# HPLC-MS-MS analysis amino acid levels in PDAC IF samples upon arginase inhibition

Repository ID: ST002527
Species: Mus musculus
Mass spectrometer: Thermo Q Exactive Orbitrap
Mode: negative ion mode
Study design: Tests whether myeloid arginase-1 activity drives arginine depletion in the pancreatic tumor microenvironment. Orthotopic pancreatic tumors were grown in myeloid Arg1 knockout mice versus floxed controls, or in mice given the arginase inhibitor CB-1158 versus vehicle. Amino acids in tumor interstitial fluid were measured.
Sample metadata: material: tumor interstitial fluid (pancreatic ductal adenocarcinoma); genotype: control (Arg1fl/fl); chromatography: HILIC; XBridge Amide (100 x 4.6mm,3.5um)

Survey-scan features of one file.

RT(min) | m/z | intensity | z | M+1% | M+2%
0.09 | 66.0097 | 5.4e4 | - | - | -
0.11 | 146.9660 | 4.0e5 | - | - | -
0.11 | 235.9536 | 7.6e4 | - | - | -
0.11 | 162.9399 | 3.9e4 | - | - | -
0.11 | 257.8192 | 3.9e4 | - | - | -
0.11 | 255.8223 | 3.6e4 | - | - | -
0.11 | 313.9312 | 3.5e4 | - | - | -
0.11 | 130.9924 | 1.5e4 | - | - | -
0.14 | 278.0006 | 4.6e4 | - | - | -
0.16 | 105.0192 | 5.2e4 | - | - | -
0.16 | 121.0312 | 2.8e4 | - | - | -
0.19 | 112.0517 | 4.6e5 | - | - | -
0.21 | 114.9363 | 1.5e5 | - | - | -
0.21 | 160.8685 | 4.7e4 | - | - | -
0.21 | 173.8289 | 3.0e4 | - | - | -
0.24 | 169.8341 | 2.5e5 | - | - | -
0.24 | 167.8368 | 2.1e5 | - | - | -
0.24 | 171.8317 | 1.2e5 | - | - | -
0.24 | 162.8662 | 2.0e4 | - | - | -
0.27 | 156.9392 | 1.5e4 | - | - | -
0.32 | 105.0192 | 4.8e4 | - | - | -
0.32 | 153.8687 | 4.8e4 | - | - | -
0.32 | 155.8659 | 3.0e4 | - | - | -
0.32 | 89.0374 | 1.8e4 | - | - | -
0.34 | 114.0561 | 3.8e5 | - | - | -
0.34 | 178.8433 | 1.5e4 | - | - | -
0.45 | 73.0296 | 4.8e5 | - | - | -
0.45 | 112.0517 | 4.5e5 | - | - | -
0.60 | 141.0114 | 7.1e4 | - | - | -
0.60 | 158.8710 | 5.0e4 | - | - | -
0.60 | 140.9981 | 1.6e4 | - | - | -
0.63 | 105.0192 | 5.0e4 | - | - | -
0.63 | 99.0086 | 2.0e4 | - | - | -
0.65 | 114.9205 | 2.0e4 | - | - | -
0.70 | 83.0254 | 3.9e5 | - | - | -
0.75 | 73.0296 | 4.8e5 | - | - | -
0.81 | 119.0171 | 3.4e5 | - | - | -
0.81 | 114.9210 | 1.9e4 | - | - | -
0.88 | 119.0307 | 2.9e4 | - | - | -
0.91 | 114.0561 | 3.8e5 | - | - | -
